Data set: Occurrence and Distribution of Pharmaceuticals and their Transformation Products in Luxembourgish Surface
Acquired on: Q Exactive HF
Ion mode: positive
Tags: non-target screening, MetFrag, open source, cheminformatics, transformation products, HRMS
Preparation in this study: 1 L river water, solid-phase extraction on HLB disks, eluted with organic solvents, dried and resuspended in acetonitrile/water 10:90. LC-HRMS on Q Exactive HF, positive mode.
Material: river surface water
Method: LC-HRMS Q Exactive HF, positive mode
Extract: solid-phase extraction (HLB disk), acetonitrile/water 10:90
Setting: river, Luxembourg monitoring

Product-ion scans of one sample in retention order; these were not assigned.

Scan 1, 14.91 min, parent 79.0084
ms2 = [(61.011,34),(62.019,8),(62.990,3),(63.998,100)]

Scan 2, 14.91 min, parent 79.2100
ms2 = [(61.011,33),(62.019,8),(62.990,4),(63.998,100)]

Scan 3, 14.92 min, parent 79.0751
ms2 = [(61.011,35),(62.019,9),(62.990,3),(63.998,100)]

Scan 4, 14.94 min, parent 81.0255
ms2 = [(61.011,1),(63.007,36),(64.014,9),(64.986,3),(65.994,100)]

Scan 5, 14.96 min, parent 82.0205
ms2 = [(62.014,1),(64.010,21),(64.986,1),(65.018,4),(65.994,33),(66.997,26),(80.058,1),(82.021,100)]

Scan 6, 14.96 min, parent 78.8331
ms2 = [(61.011,34),(62.019,8),(62.990,4),(63.998,100)]

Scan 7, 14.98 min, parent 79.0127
ms2 = [(61.011,33),(62.019,8),(62.990,3),(63.998,100)]

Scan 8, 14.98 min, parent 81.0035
ms2 = [(61.011,2),(63.007,37),(64.014,9),(64.986,3),(65.994,100)]

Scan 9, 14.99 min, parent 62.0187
ms2 = [(59.967,5),(62.019,100)]

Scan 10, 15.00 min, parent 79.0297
ms2 = [(61.011,34),(62.019,9),(62.990,3),(63.998,100)]

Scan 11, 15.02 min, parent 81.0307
ms2 = [(61.011,1),(63.007,36),(64.014,8),(64.986,3),(65.994,100)]

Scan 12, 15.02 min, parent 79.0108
ms2 = [(61.011,34),(62.019,9),(62.990,4),(63.998,100)]
